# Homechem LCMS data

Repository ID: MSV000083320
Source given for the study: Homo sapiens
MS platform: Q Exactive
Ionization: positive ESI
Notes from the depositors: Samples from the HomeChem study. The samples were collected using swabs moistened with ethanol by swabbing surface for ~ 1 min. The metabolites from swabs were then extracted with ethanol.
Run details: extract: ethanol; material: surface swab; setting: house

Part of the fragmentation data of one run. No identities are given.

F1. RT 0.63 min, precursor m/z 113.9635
strong (>30%): 90.948 113.964
medium (5-30%): 108.958

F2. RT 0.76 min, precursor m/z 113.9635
strong (>30%): 90.948 113.964
medium (5-30%): 108.958

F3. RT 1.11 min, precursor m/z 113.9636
strong (>30%): 90.948 113.964
medium (5-30%): 108.958
weak (<5%): 79.054 96.081

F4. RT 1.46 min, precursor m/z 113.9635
strong (>30%): 90.948 113.964
medium (5-30%): 108.958

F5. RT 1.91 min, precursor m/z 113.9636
strong (>30%): 90.948 113.964
medium (5-30%): 108.958

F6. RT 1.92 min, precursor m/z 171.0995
strong (>30%): 171.099
medium (5-30%): 89.071 148.876
weak (<5%): 166.944 168.792

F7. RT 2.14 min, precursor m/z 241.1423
strong (>30%): 241.141
medium (5-30%): 95.049 99.044 109.065 123.080 165.091
weak (<5%): 163.111 215.934 223.059 223.132

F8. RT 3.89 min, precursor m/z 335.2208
strong (>30%): 277.177 335.219
medium (5-30%): 317.209
weak (<5%): 123.080 125.096

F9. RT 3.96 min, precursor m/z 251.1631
strong (>30%): 123.080 125.096 175.112 251.162
medium (5-30%): 81.070 85.065 93.070 95.085 99.044 99.080 105.070 107.085 109.065 111.080 121.065 133.101 135.080 145.101 147.117 149.096 151.112 157.101 165.128 173.132 191.143 193.122 215.143 233.153

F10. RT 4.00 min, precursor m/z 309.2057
strong (>30%): 309.204
medium (5-30%): 93.070 95.049 95.085 99.044 105.070 107.085 109.065 109.101 119.085 121.102 123.080 125.095 127.112 133.101 135.080 137.096 145.101 149.096 151.112 159.116 163.111 175.112 181.122 205.123 273.184 291.160 291.195

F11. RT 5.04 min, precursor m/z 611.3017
strong (>30%): 611.300
medium (5-30%): 125.095 197.077 211.094 227.126 423.195 437.211
weak (<5%): 83.085 189.111 214.967 276.168 483.581

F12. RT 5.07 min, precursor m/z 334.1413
strong (>30%): 334.141
medium (5-30%): 91.054 96.946 122.164 127.112 141.910 187.819 278.189

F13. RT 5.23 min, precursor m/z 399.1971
strong (>30%): 353.167
medium (5-30%): 269.179 287.188 289.205 317.147 335.156 371.177
weak (<5%): 271.195

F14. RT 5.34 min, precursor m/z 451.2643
strong (>30%): 263.162 451.265
medium (5-30%): 211.094
weak (<5%): 81.070 107.086 109.101 131.085 148.878 159.117 338.671

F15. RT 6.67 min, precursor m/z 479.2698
strong (>30%): 137.000 219.005
medium (5-30%): 156.054 191.010 193.063 200.995 275.068 293.079 343.224 349.141 395.025 449.962
weak (<5%): 123.116

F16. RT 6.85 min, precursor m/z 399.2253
strong (>30%): 363.250 399.226
medium (5-30%): 141.127 199.073 277.215 295.226
weak (<5%): 81.070 121.101 135.116 145.101

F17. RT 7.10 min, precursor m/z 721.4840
strong (>30%): 721.486
medium (5-30%): 149.060 335.220 353.230 409.257
weak (<5%): 101.877 235.132 305.233 320.741 333.830 458.227 460.058 499.256 662.151 662.262

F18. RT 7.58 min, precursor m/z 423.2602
strong (>30%): 423.260
medium (5-30%): 124.937 283.105
weak (<5%): 95.085 103.137 142.947 243.166 259.243 273.180 285.917 295.888 381.301

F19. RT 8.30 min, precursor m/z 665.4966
strong (>30%): 665.496
medium (5-30%): 353.229 409.255
weak (<5%): 175.857 299.819

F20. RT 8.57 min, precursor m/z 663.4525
strong (>30%): 327.077 383.140 439.203 495.265 551.328
medium (5-30%): 607.390 663.459

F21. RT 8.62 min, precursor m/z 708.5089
strong (>30%): 439.203 495.265 551.329 607.390 663.453
medium (5-30%): 327.077 383.143 488.841 497.270
weak (<5%): 84.878 128.870 159.920 277.733

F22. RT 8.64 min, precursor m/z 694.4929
strong (>30%): 439.203 495.266 551.328 607.389 663.454
medium (5-30%): 327.078 383.141
weak (<5%): 666.868

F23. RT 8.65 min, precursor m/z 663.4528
strong (>30%): 327.078 383.140 439.203 495.265 551.328 607.390
medium (5-30%): 663.453

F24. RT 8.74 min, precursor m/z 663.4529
strong (>30%): 383.141 439.203 495.265
medium (5-30%): 327.078 551.328 607.390 663.454

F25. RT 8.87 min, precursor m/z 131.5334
strong (>30%): 88.004 97.010
medium (5-30%): 106.014 115.964 121.966
